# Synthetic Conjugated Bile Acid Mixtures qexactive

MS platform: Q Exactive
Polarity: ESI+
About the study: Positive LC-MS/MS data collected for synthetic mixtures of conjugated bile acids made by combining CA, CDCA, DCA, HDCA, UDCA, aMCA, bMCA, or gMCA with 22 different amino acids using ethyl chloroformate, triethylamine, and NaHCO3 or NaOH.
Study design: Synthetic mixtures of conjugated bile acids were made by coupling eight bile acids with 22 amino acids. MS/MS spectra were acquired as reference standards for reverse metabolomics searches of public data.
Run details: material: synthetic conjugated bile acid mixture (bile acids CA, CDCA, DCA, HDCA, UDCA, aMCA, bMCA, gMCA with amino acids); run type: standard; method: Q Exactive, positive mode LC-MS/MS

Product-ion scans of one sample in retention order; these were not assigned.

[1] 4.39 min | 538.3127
538.312[100]
476.275[23]
494.284[15]
520.301[2]
358.005[1]
78.030[1]
150.120[1]
142.889[1]

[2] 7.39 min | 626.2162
355.070[100]
285.010[62]
299.062[52]
91.057[39]
223.064[35]
359.029[32]
371.102[31]
225.043[28]
200.953[17]
429.090[15]
281.052[10]
167.055[10]
297.082[8]
149.045[7]
373.079[7]
268.979[7]
227.022[5]
303.020[5]
445.121[5]
341.017[3]
312.343[3]
90.976[3]
239.095[3]
283.032[3]
200.163[2]
260.888[2]
187.820[2]
78.091[2]

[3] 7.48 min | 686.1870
355.071[100]
299.062[78]
285.010[48]
223.064[40]
225.043[36]
91.058[34]
359.030[20]
371.102[19]
429.087[13]
281.052[11]
297.084[10]
227.023[8]
361.028[8]
167.056[8]
431.088[6]
373.080[5]
283.030[5]
239.095[5]
360.030[5]
149.045[4]
268.979[4]
341.017[4]
303.022[4]
300.064[2]

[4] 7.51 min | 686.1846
355.071[100]
299.062[93]
223.064[51]
225.043[51]
285.010[47]
91.058[27]
359.029[18]
371.102[17]
281.051[16]
429.089[16]
297.083[11]
227.023[8]
283.031[7]
373.082[6]
167.056[5]
268.979[5]
149.045[4]
341.019[4]
361.027[3]
267.000[3]
239.095[2]
303.021[2]

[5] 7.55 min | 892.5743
892.573[100]
500.282[12]
518.292[11]
484.306[9]
874.554[8]
397.274[7]
124.892[5]
537.742[5]
110.021[5]
246.213[4]

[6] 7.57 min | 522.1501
299.062[100]
281.051[23]
167.056[22]
149.045[19]
344.978[13]
415.037[10]
91.058[9]
359.029[7]
239.096[6]
283.030[6]
503.107[4]
221.085[4]
298.151[2]

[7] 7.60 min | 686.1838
355.070[100]
299.062[92]
223.064[56]
225.043[48]
285.010[44]
91.058[26]
371.102[19]
281.051[18]
359.029[18]
429.089[15]
297.083[12]
227.023[9]
283.031[7]
373.082[7]
268.979[6]
167.056[5]
149.045[3]
341.018[3]
303.021[3]
266.999[2]

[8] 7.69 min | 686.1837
355.071[100]
299.062[71]
223.064[40]
285.010[37]
225.043[33]
91.057[23]
371.102[22]
429.089[15]
359.029[14]
281.052[13]
297.082[12]
373.081[8]
283.031[5]
227.022[5]
268.979[4]
167.056[4]
303.020[2]
149.045[2]
341.015[2]

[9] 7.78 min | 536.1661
299.062[100]
149.045[23]
167.056[23]
281.051[21]
344.977[18]
415.037[12]
91.058[9]
359.029[9]
239.095[7]
283.031[7]
225.043[6]
223.064[5]
221.085[5]
503.107[5]
341.017[2]

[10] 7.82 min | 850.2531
355.070[100]
285.010[61]
299.062[53]
359.029[48]
91.058[41]
371.102[25]
429.088[22]
223.063[20]
225.044[18]
167.056[17]
149.045[15]
281.052[15]
268.979[8]
341.018[7]
373.082[6]
415.037[5]
342.999[5]
297.082[5]
283.031[5]
344.977[4]
445.119[4]
114.073[3]
227.023[3]
221.085[3]
303.019[3]
239.095[3]
358.984[2]
339.038[2]

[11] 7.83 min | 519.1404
299.062[100]
167.056[31]
149.045[28]
344.977[24]
281.051[23]
91.058[15]
283.031[12]
415.036[9]
359.029[8]
239.096[7]
225.043[7]
221.085[4]
223.064[3]
267.000[3]

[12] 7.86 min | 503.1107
299.062[100]
149.045[41]
167.056[40]
344.977[26]
415.038[19]
281.051[19]
91.057[15]
359.030[11]
283.030[10]
221.085[8]
239.096[8]
341.019[2]

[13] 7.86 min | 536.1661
299.062[100]
149.045[30]
281.051[27]
167.056[19]
344.977[16]
415.037[15]
359.029[8]
239.095[7]
283.031[6]
221.085[6]
503.108[6]
91.057[5]
225.043[5]
223.064[5]

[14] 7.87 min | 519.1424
299.062[100]
167.056[29]
149.045[25]
281.051[21]
344.977[21]
91.058[14]
415.038[10]
283.031[9]
359.029[8]
239.095[7]
225.044[6]
221.085[5]
223.064[3]

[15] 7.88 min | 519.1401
299.062[100]
149.045[30]
167.056[29]
344.977[23]
281.051[21]
91.058[15]
283.031[11]
415.038[10]
359.029[10]
225.044[8]
239.095[7]
223.063[4]
221.084[4]

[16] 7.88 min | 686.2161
355.071[100]
299.062[75]
285.010[64]
91.057[53]
359.029[35]
371.101[22]
223.063[22]
225.043[21]
167.056[16]
281.052[15]
149.045[12]
429.090[12]
268.979[10]
283.031[8]
341.018[8]
303.019[5]
373.082[5]
166.933[4]
481.562[4]
137.924[4]

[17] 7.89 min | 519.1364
299.062[100]
149.045[31]
167.056[27]
281.051[24]
344.977[21]
91.058[16]
283.031[12]
415.038[11]
359.029[10]
239.095[7]
225.043[5]
221.084[4]
223.064[4]
266.999[3]

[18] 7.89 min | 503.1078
299.062[100]
149.045[45]
167.056[38]
344.977[24]
281.051[23]
91.058[18]
415.038[16]
359.028[15]
239.095[14]
283.032[8]
221.085[7]
190.071[2]
193.819[2]
266.999[2]
265.020[2]
326.964[2]
473.302[2]

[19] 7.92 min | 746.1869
355.070[100]
299.062[50]
285.010[46]
91.057[34]
359.028[31]
223.064[25]
225.044[23]
371.099[14]
281.052[12]
429.090[12]
149.045[11]
418.994[10]
344.977[9]
167.056[7]
373.082[7]
268.979[6]
239.096[6]
415.037[5]
358.988[5]
297.081[4]
227.021[4]
342.994[3]
283.032[3]
176.046[3]
246.136[3]
357.914[3]
175.996[2]

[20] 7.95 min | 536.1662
299.062[100]
281.051[24]
149.045[23]
167.056[22]
415.037[16]
344.977[15]
359.029[9]
91.057[8]
239.095[7]
503.108[6]
283.031[6]
223.064[5]
225.043[5]
221.085[5]

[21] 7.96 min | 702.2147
355.070[100]
285.010[73]
359.029[67]
299.062[65]
91.057[53]
223.064[46]
225.043[32]
429.090[28]
371.102[25]
167.056[19]
149.045[18]
281.052[11]
341.018[10]
297.082[9]
268.979[9]
445.122[7]
227.023[6]
373.082[6]
226.951[6]
342.998[5]
303.020[4]
324.987[4]
239.095[3]
283.030[3]
158.964[3]
266.999[3]
221.084[2]
114.073[2]

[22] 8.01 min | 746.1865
355.070[100]
299.062[74]
285.010[63]
91.058[37]
225.043[34]
223.064[32]
359.030[24]
281.051[15]
268.979[13]
418.996[12]
371.101[11]
429.088[9]
149.045[9]
344.978[9]
167.056[8]
415.036[7]
283.032[6]
373.083[6]
303.021[5]
297.081[5]
227.023[4]
341.019[4]
239.096[4]
114.073[4]
267.002[3]
132.085[2]
375.346[2]

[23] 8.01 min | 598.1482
299.062[100]
223.064[44]
91.058[36]
355.071[30]
359.029[28]
225.043[28]
285.011[24]
281.052[23]
167.056[17]
149.045[16]
341.055[14]
297.084[9]
283.031[9]
475.004[6]
227.023[5]
418.994[5]
239.095[4]
268.978[3]
324.985[3]
493.012[3]
285.043[2]
494.898[2]
341.020[2]
342.997[2]
312.373[2]

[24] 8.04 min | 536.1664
299.062[100]
167.056[22]
281.052[21]
149.045[19]
344.977[17]
415.036[13]
91.058[9]
359.028[8]
239.095[8]
283.031[5]
225.043[5]
503.107[5]
223.064[4]
221.085[3]

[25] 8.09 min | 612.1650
299.062[100]
355.071[49]
225.043[30]
223.064[30]
281.051[21]
285.010[19]
297.083[11]
91.057[9]
227.022[5]
283.031[5]
371.104[4]
268.979[3]
357.067[3]
373.081[2]

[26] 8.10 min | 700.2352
355.070[100]
299.062[57]
285.010[56]
91.058[40]
359.029[39]
371.101[26]
429.090[24]
223.064[24]
225.044[17]
167.056[11]
281.053[11]
297.084[9]
445.123[8]
341.018[8]
149.045[7]
268.979[7]
373.081[6]
324.987[4]
227.022[4]
239.094[3]
303.021[3]
283.033[3]
344.977[2]
312.352[2]
237.080[2]
430.431[2]

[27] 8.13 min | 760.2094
299.062[100]
355.070[91]
285.010[57]
225.043[47]
91.058[42]
223.064[40]
359.029[38]
149.045[26]
371.102[22]
281.052[21]
429.090[17]
301.060[16]
167.056[16]
239.095[15]
300.063[13]
361.025[9]
268.979[9]
227.023[8]
360.028[7]
341.019[7]
373.081[6]
283.029[6]
297.084[5]
241.093[5]
221.085[5]
344.977[4]
303.020[4]
346.974[3]

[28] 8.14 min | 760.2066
299.062[100]
355.071[97]
285.010[55]
91.058[51]
223.064[45]
359.030[39]
225.043[39]
429.090[22]
371.101[22]
281.051[22]
167.056[18]
301.060[15]
149.045[14]
300.063[11]
361.029[11]
268.979[9]
227.022[9]
341.019[6]
373.082[6]
239.095[6]
297.083[6]
344.977[5]
221.085[5]
283.028[4]
303.020[4]
415.039[4]
346.976[4]
360.030[3]

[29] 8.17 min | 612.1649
299.062[100]
355.070[70]
223.064[50]
225.043[39]
281.052[25]
285.010[21]
297.083[17]
91.057[13]
227.023[6]
283.030[6]
371.102[5]
373.082[4]
167.056[2]

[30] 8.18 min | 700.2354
355.070[100]
299.062[62]
285.010[60]
359.029[48]
91.058[42]
371.101[27]
223.064[23]
225.043[22]
429.089[18]
281.052[11]
297.083[9]
167.055[9]
268.979[8]
149.045[8]
445.122[5]
373.081[5]
341.017[4]
324.988[4]
299.028[3]
239.096[3]
342.999[3]
227.023[3]
283.030[3]
266.999[2]
286.976[2]
241.262[2]
221.085[2]
303.022[2]

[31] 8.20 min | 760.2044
355.070[100]
299.062[94]
285.010[59]
225.043[48]
223.064[48]
91.057[38]
371.102[27]
359.029[26]
281.051[20]
429.089[18]
167.056[10]
149.045[10]
268.978[8]
227.022[7]
373.082[6]
297.082[6]
301.060[6]
300.062[5]
239.096[4]
283.028[4]
303.021[4]
341.020[3]
267.001[3]
361.028[3]
221.085[2]
324.988[2]

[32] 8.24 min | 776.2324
355.070[100]
299.062[85]
285.010[69]
359.029[58]
91.058[53]
225.043[30]
223.064[29]
371.102[26]
429.089[25]
167.056[22]
149.045[20]
281.051[19]
268.978[11]
341.018[11]
297.083[7]
445.122[6]
239.095[5]
324.987[5]
283.031[5]
344.980[4]
221.084[4]
342.999[4]
373.081[4]
415.038[3]
303.022[3]
227.023[3]
312.382[3]
339.037[2]

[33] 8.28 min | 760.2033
355.071[100]
299.062[80]
285.010[50]
223.064[43]
225.043[40]
91.058[32]
371.102[26]
359.029[20]
281.051[18]
429.089[16]
149.045[9]
268.979[8]
297.083[8]
227.023[7]
167.055[7]
373.081[6]
283.029[5]
301.060[5]
341.018[3]
344.978[3]
303.021[3]
300.063[3]
361.026[2]
266.999[2]
415.038[2]

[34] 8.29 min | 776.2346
355.070[100]
299.062[78]
285.010[65]
359.029[57]
91.058[41]
223.064[32]
371.102[28]
429.088[26]
281.051[20]
167.055[20]
225.044[19]
149.044[16]
268.979[11]
341.018[10]
297.083[7]
445.122[7]
239.095[7]
342.997[6]
324.986[6]
227.021[5]
221.085[4]
283.029[4]
753.299[4]
267.001[3]
114.074[3]
450.126[3]
536.587[3]
373.320[3]

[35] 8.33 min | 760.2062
355.071[100]
299.062[91]
285.010[57]
225.043[44]
223.064[42]
91.058[36]
359.029[24]
371.101[23]
281.051[20]
429.090[16]
301.059[11]
167.056[10]
149.045[10]
268.979[9]
300.063[7]
283.032[6]
297.083[6]
227.022[6]
373.081[4]
361.024[4]
344.977[4]
360.028[3]
282.051[3]
505.106[3]
223.086[3]
221.085[3]
239.096[2]
303.022[2]
